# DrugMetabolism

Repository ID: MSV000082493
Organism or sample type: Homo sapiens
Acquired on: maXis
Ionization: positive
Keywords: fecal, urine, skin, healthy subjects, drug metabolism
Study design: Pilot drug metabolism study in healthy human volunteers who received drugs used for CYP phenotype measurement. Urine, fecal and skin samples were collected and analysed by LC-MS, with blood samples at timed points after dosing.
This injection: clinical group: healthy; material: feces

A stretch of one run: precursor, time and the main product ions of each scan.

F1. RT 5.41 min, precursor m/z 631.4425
mz=321.240; intensity=2
mz=329.292; intensity=2
mz=333.208; intensity=2
mz=403.274; intensity=3
mz=612.423; intensity=2
mz=627.919; intensity=4
mz=628.445; intensity=7
mz=629.180; intensity=2
mz=629.444; intensity=10
mz=631.443; intensity=100

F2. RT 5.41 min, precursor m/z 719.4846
mz=337.104; intensity=100
mz=338.111; intensity=23
mz=365.134; intensity=13
mz=403.278; intensity=23
mz=715.440; intensity=9
mz=715.504; intensity=7
mz=716.500; intensity=23
mz=717.467; intensity=16
mz=717.501; intensity=12
mz=719.491; intensity=85

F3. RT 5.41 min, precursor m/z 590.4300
mz=99.077; intensity=8
mz=117.087; intensity=20
mz=137.104; intensity=11
mz=175.131; intensity=19
mz=181.085; intensity=8
mz=403.281; intensity=9
mz=587.411; intensity=100
mz=587.882; intensity=8
mz=588.418; intensity=39
mz=590.433; intensity=8

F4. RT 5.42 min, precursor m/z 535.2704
mz=223.060; intensity=3
mz=266.998; intensity=3
mz=285.007; intensity=3
mz=299.061; intensity=3
mz=355.072; intensity=10
mz=356.068; intensity=3
mz=371.104; intensity=9
mz=520.240; intensity=3
mz=532.391; intensity=5
mz=535.271; intensity=100

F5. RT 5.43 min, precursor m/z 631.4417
mz=210.116; intensity=3
mz=317.215; intensity=4
mz=319.226; intensity=3
mz=335.225; intensity=5
mz=337.726; intensity=4
mz=614.461; intensity=3
mz=627.406; intensity=3
mz=628.444; intensity=8
mz=629.434; intensity=17
mz=631.443; intensity=100

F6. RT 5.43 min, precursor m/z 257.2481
mz=83.082; intensity=10
mz=85.084; intensity=8
mz=86.097; intensity=9
mz=95.081; intensity=14
mz=101.056; intensity=18
mz=139.105; intensity=7
mz=149.134; intensity=11
mz=173.172; intensity=11
mz=178.045; intensity=9
mz=257.248; intensity=100

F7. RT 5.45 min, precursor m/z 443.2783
mz=97.098; intensity=5
mz=137.134; intensity=4
mz=161.129; intensity=5
mz=165.092; intensity=6
mz=276.166; intensity=5
mz=287.271; intensity=4
mz=383.255; intensity=9
mz=389.165; intensity=4
mz=441.378; intensity=4
mz=443.275; intensity=100

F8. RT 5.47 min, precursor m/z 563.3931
mz=124.047; intensity=20
mz=207.133; intensity=100
mz=208.138; intensity=36
mz=251.121; intensity=34
mz=266.146; intensity=33
mz=267.158; intensity=42
mz=298.139; intensity=74
mz=560.420; intensity=25
mz=561.399; intensity=22
mz=563.391; intensity=69

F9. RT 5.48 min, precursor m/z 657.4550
mz=99.075; intensity=1
mz=233.077; intensity=2
mz=531.223; intensity=1
mz=543.332; intensity=1
mz=562.396; intensity=1
mz=655.442; intensity=2
mz=655.730; intensity=1
mz=655.907; intensity=1
mz=655.945; intensity=1
mz=657.453; intensity=100

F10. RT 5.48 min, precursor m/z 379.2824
mz=167.013; intensity=3
mz=189.011; intensity=4
mz=198.993; intensity=4
mz=203.022; intensity=6
mz=281.145; intensity=3
mz=301.312; intensity=4
mz=339.186; intensity=15
mz=357.194; intensity=5
mz=377.264; intensity=15
mz=379.282; intensity=100

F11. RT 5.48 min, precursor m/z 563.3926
mz=165.087; intensity=15
mz=207.134; intensity=100
mz=208.139; intensity=16
mz=251.125; intensity=34
mz=267.155; intensity=29
mz=298.139; intensity=50
mz=337.231; intensity=12
mz=560.425; intensity=16
mz=561.420; intensity=14
mz=563.393; intensity=90

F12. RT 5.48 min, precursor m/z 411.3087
mz=149.091; intensity=14
mz=151.085; intensity=5
mz=173.136; intensity=7
mz=219.171; intensity=5
mz=243.219; intensity=5
mz=245.187; intensity=5
mz=273.215; intensity=5
mz=409.123; intensity=6
mz=409.375; intensity=9
mz=411.308; intensity=100

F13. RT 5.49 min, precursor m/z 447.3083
mz=149.096; intensity=7
mz=179.180; intensity=2
mz=411.361; intensity=6
mz=428.365; intensity=3
mz=429.366; intensity=5
mz=444.277; intensity=2
mz=445.234; intensity=4
mz=445.267; intensity=4
mz=445.329; intensity=3
mz=447.309; intensity=100

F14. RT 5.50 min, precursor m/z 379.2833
mz=174.984; intensity=5
mz=189.003; intensity=5
mz=203.018; intensity=6
mz=209.152; intensity=3
mz=339.187; intensity=13
mz=355.190; intensity=4
mz=357.190; intensity=11
mz=358.200; intensity=4
mz=377.266; intensity=14
mz=379.281; intensity=100

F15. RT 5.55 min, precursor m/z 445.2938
mz=83.079; intensity=3
mz=165.093; intensity=6
mz=191.111; intensity=2
mz=247.242; intensity=4
mz=291.207; intensity=3
mz=305.280; intensity=3
mz=385.268; intensity=2
mz=443.291; intensity=5
mz=443.338; intensity=19
mz=445.293; intensity=100

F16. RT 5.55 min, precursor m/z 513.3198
mz=142.024; intensity=14
mz=189.161; intensity=2
mz=361.257; intensity=2
mz=369.356; intensity=4
mz=370.354; intensity=4
mz=451.367; intensity=2
mz=493.252; intensity=2
mz=511.304; intensity=2
mz=511.363; intensity=6
mz=513.318; intensity=100

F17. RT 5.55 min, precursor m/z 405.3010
mz=123.041; intensity=4
mz=125.021; intensity=4
mz=191.059; intensity=4
mz=202.030; intensity=3
mz=275.107; intensity=3
mz=365.281; intensity=3
mz=402.977; intensity=3
mz=403.283; intensity=71
mz=403.339; intensity=4
mz=405.298; intensity=100

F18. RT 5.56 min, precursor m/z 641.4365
mz=112.121; intensity=6
mz=136.045; intensity=5
mz=143.102; intensity=5
mz=186.118; intensity=5
mz=244.161; intensity=5
mz=391.298; intensity=11
mz=458.391; intensity=5
mz=578.987; intensity=5
mz=639.428; intensity=6
mz=641.438; intensity=100

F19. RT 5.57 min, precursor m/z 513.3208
mz=142.026; intensity=12
mz=147.118; intensity=4
mz=153.005; intensity=3
mz=165.094; intensity=3
mz=307.103; intensity=4
mz=369.356; intensity=6
mz=470.335; intensity=3
mz=498.393; intensity=4
mz=511.400; intensity=19
mz=513.317; intensity=100

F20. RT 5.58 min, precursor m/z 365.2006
mz=149.023; intensity=16
mz=155.011; intensity=12
mz=187.003; intensity=11
mz=193.087; intensity=14
mz=215.021; intensity=17
mz=267.087; intensity=20
mz=289.285; intensity=11
mz=293.086; intensity=12
mz=296.123; intensity=13
mz=365.197; intensity=100

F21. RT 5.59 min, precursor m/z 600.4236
mz=203.148; intensity=19
mz=221.146; intensity=21
mz=288.205; intensity=10
mz=313.215; intensity=11
mz=425.271; intensity=9
mz=521.373; intensity=11
mz=597.433; intensity=100
mz=598.434; intensity=20
mz=598.509; intensity=11
mz=598.547; intensity=10

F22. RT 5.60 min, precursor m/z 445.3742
mz=151.073; intensity=58
mz=153.089; intensity=78
mz=165.090; intensity=57
mz=179.103; intensity=67
mz=215.183; intensity=52
mz=233.095; intensity=63
mz=399.370; intensity=49
mz=427.358; intensity=84
mz=443.282; intensity=58
mz=443.345; intensity=100

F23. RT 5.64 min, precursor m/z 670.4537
mz=117.085; intensity=6
mz=302.175; intensity=6
mz=357.279; intensity=6
mz=667.459; intensity=8
mz=667.502; intensity=11
mz=667.954; intensity=9
mz=668.380; intensity=6
mz=668.470; intensity=6
mz=668.511; intensity=7
mz=670.453; intensity=100

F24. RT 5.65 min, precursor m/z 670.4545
mz=173.119; intensity=6
mz=252.143; intensity=6
mz=325.101; intensity=6
mz=355.124; intensity=6
mz=538.866; intensity=6
mz=587.214; intensity=6
mz=666.509; intensity=6
mz=667.513; intensity=15
mz=668.544; intensity=6
mz=670.454; intensity=100

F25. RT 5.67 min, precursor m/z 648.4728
mz=108.078; intensity=11
mz=137.104; intensity=16
mz=166.127; intensity=23
mz=175.130; intensity=41
mz=291.213; intensity=14
mz=337.105; intensity=100
mz=338.111; intensity=20
mz=645.442; intensity=15
mz=646.432; intensity=13
mz=646.464; intensity=11

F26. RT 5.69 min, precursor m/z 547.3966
mz=207.100; intensity=59
mz=221.116; intensity=100
mz=235.130; intensity=47
mz=282.144; intensity=83
mz=378.271; intensity=40
mz=393.262; intensity=33
mz=529.454; intensity=36
mz=544.442; intensity=33
mz=545.385; intensity=47
mz=547.403; intensity=84

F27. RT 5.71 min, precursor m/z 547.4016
mz=108.050; intensity=12
mz=207.098; intensity=100
mz=283.150; intensity=18
mz=319.224; intensity=12
mz=337.105; intensity=12
mz=377.270; intensity=18
mz=393.262; intensity=15
mz=524.904; intensity=24
mz=545.342; intensity=22
mz=545.425; intensity=14

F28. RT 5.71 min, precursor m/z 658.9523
mz=115.069; intensity=57
mz=215.146; intensity=45
mz=259.179; intensity=48
mz=319.224; intensity=45
mz=476.837; intensity=45
mz=621.408; intensity=47
mz=655.447; intensity=60
mz=655.469; intensity=65
mz=655.940; intensity=49
mz=656.438; intensity=100

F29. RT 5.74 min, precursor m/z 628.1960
mz=167.049; intensity=14
mz=223.064; intensity=47
mz=281.049; intensity=14
mz=299.060; intensity=30
mz=355.071; intensity=81
mz=371.104; intensity=100
mz=372.103; intensity=50
mz=429.083; intensity=17
mz=445.119; intensity=34
mz=447.120; intensity=14

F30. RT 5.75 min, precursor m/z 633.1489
mz=117.087; intensity=12
mz=177.115; intensity=9
mz=206.027; intensity=9
mz=208.121; intensity=7
mz=223.062; intensity=7
mz=373.103; intensity=10
mz=629.464; intensity=25
mz=630.458; intensity=17
mz=631.483; intensity=11
mz=633.149; intensity=100
